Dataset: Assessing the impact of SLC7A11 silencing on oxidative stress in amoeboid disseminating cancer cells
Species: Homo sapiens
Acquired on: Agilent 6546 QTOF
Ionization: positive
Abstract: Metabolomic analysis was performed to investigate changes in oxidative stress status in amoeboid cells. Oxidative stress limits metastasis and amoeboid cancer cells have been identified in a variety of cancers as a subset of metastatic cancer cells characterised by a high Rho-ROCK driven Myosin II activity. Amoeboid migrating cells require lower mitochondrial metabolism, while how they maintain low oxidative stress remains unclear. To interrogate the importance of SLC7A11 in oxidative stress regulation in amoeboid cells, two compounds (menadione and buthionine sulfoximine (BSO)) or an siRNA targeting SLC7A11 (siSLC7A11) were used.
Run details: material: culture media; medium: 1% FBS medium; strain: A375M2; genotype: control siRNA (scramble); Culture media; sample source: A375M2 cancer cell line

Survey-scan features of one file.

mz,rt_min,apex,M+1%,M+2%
471.056,10.76,4.7e4,16,-
197.007,10.78,5.8e4,9,-
318.139,10.78,4.9e4,19,-
394.101,10.83,3.3e5,20,5
260.183,10.85,4.1e4,-,-
515.165,10.86,8.0e4,27,9
211.142,10.95,4.5e6,14,1
143.080,10.95,3.6e5,8,-
257.147,10.95,1.5e5,17,-
126.054,10.95,1.4e5,-,-
155.080,10.95,1.2e5,-,-
101.070,10.95,5.2e4,-,-
115.085,10.95,3.9e4,-,-
394.100,11.00,5.7e4,-,-
326.113,11.00,4.5e4,17,-
515.164,11.03,8.4e4,28,9
309.123,11.21,3.3e6,20,5
353.113,11.21,8.0e5,18,6
160.041,11.21,4.5e5,8,5
335.102,11.21,3.5e5,21,6
375.094,11.21,3.3e5,22,6
177.100,11.21,2.7e5,12,-
263.118,11.21,2.0e5,-,-
114.036,11.21,1.4e5,5,-
217.061,11.21,1.3e5,11,-
683.210,11.21,1.0e5,42,20
100.038,11.21,8.2e4,-,-
727.198,11.21,6.6e4,44,20
347.078,11.21,5.8e4,20,-
113.028,11.21,4.5e4,-,-
176.052,11.21,4.0e4,-,-
189.067,11.21,3.9e4,12,-
705.217,11.21,3.9e4,37,20
128.051,11.23,4.6e5,-,-
164.051,11.23,4.7e4,13,-
136.074,11.26,1.0e5,12,-
275.135,11.26,4.3e4,-,-
331.105,11.28,1.4e6,18,5
174.056,11.28,8.2e5,8,1
253.128,11.28,3.1e5,17,-
639.221,11.28,2.0e5,37,15
309.161,11.28,1.1e5,-,-
191.082,11.28,4.5e4,15,-
264.121,11.28,3.7e4,-,-
617.238,11.30,3.8e4,36,-
188.068,11.33,1.0e5,-,-
284.136,11.33,4.5e4,20,-
330.141,11.33,4.1e4,-,-
245.125,11.56,7.8e5,16,2
119.071,11.56,1.8e5,9,-
118.063,11.56,6.4e4,-,-
284.136,11.56,6.2e4,16,-
188.068,11.56,5.9e4,12,-
291.130,11.58,4.7e4,21,-
245.125,12.05,3.2e6,16,2
119.071,12.05,8.1e5,9,-
313.111,12.05,3.7e5,18,3
118.063,12.05,2.3e5,-,-
291.129,12.05,1.7e5,19,-
103.052,12.05,5.6e4,-,-
130.063,12.05,5.3e4,-,-
104.048,12.05,4.8e4,-,-
126.053,12.05,4.7e4,-,-
146.094,12.05,4.1e4,-,-
385.140,12.87,5.4e4,22,-
1222.321,12.90,8.0e4,-,-
1222.178,12.90,7.4e4,15,-
1069.658,12.90,6.2e4,-,-
1222.034,12.90,6.0e4,27,-
1222.464,12.90,6.0e4,-,-
1069.532,12.90,5.8e4,-,-
1222.608,12.90,4.8e4,-,-
1069.405,12.90,4.5e4,104,-
581.164,12.93,1.7e5,31,15
603.145,12.93,5.0e4,32,17
328.158,13.48,8.2e4,21,-
357.083,13.57,3.8e6,20,5
691.176,13.57,1.6e6,35,16
160.040,13.57,7.3e5,7,5
176.067,13.57,6.1e5,10,1
198.049,13.57,4.5e5,13,1
182.021,13.57,2.9e5,7,5
114.035,13.57,2.1e5,6,6
313.093,13.57,1.2e5,18,6
329.087,13.57,1.1e5,22,-
335.100,13.57,1.0e5,21,-
285.098,13.57,1.0e5,15,6
713.156,13.57,9.7e4,38,18
189.066,13.57,9.3e4,8,-
373.055,13.57,9.0e4,21,14
379.063,13.57,6.6e4,20,-
1047.250,13.57,6.1e4,64,31
354.073,13.57,5.4e4,36,-
521.119,13.57,4.9e4,71,-
307.106,13.57,4.4e4,22,-
1041.233,13.57,3.7e4,65,31
320.155,13.63,3.8e4,20,-
687.204,14.10,9.0e4,41,17
424.105,14.30,3.7e4,22,-
648.218,14.48,7.2e4,40,10
406.196,14.68,7.0e4,33,-
320.254,14.72,3.7e4,25,-
257.132,14.88,6.1e4,17,-
355.363,14.90,2.6e5,27,5
523.173,14.97,1.3e5,29,6
339.369,15.07,8.8e5,24,3
322.342,15.07,1.5e5,28,4
616.169,15.48,1.9e5,46,10
684.155,15.48,4.1e4,40,14
648.220,15.63,2.0e5,34,8
431.089,15.68,6.3e4,28,9
472.297,15.68,4.0e4,27,8
273.088,15.85,5.5e4,22,-
158.152,16.00,3.8e4,12,-
225.146,16.08,5.6e4,14,-
253.261,16.45,3.9e4,19,-
270.313,16.62,5.5e4,21,-
311.143,16.63,6.2e4,15,3
287.083,16.68,5.6e4,13,12
333.164,16.85,2.6e5,21,3
355.146,16.85,3.9e4,16,-
311.182,16.85,3.9e4,24,7
367.205,16.88,5.9e4,22,-
339.334,16.93,1.4e5,25,4
304.297,17.08,2.1e6,25,3
212.235,17.08,1.2e5,15,-
412.317,17.20,4.1e4,37,5
437.190,17.27,2.4e5,28,6
453.163,17.27,1.7e5,31,11
474.256,17.27,4.3e4,30,7
323.144,17.45,6.4e5,16,3
257.112,17.67,1.3e5,21,2
399.145,17.67,4.1e4,28,5
298.344,17.68,1.3e5,23,3
554.368,18.04,4.9e4,-,-
919.471,18.05,7.6e4,56,17
453.206,18.10,1.3e5,24,6
435.195,18.12,8.3e4,26,6
332.329,18.19,1.8e6,27,3
240.266,18.19,9.0e4,20,-
402.355,18.20,1.2e5,29,6
339.109,18.24,8.2e4,24,3
823.308,18.27,6.1e4,44,16
451.190,18.27,6.1e4,23,-
414.266,18.29,8.7e4,-,-
553.365,18.30,1.4e5,-,-
803.537,18.42,3.9e4,-,-
413.263,18.44,3.2e5,-,-
554.369,18.44,5.4e4,-,-
284.329,18.44,5.4e4,27,-
928.668,18.47,7.5e4,40,-
326.376,18.54,1.5e6,26,4
298.344,18.59,4.0e4,21,-
553.365,18.60,1.5e5,-,-
927.665,18.62,1.2e5,-,-
324.360,18.84,5.0e4,24,-
371.114,18.92,7.2e4,26,4
360.360,18.95,6.1e4,29,-
509.232,18.97,5.1e4,28,7
430.386,19.02,1.2e5,34,7
431.295,19.02,3.8e4,31,-
387.269,19.07,7.3e4,26,6
343.243,19.10,4.9e4,20,-
312.360,19.15,3.8e4,26,-
327.154,19.32,3.4e5,21,3
388.386,19.40,4.2e4,29,-
569.289,19.44,6.0e4,33,8
235.167,19.47,4.6e4,18,-
386.379,19.49,3.1e5,30,-
561.226,19.59,9.9e4,31,9
299.160,19.60,2.7e5,22,3
221.116,19.60,1.0e5,13,-
521.203,19.72,8.4e4,30,8
421.217,19.77,4.5e5,25,5
489.206,19.80,9.7e5,26,5
421.229,19.89,5.4e4,23,-
597.233,19.90,4.4e4,41,11
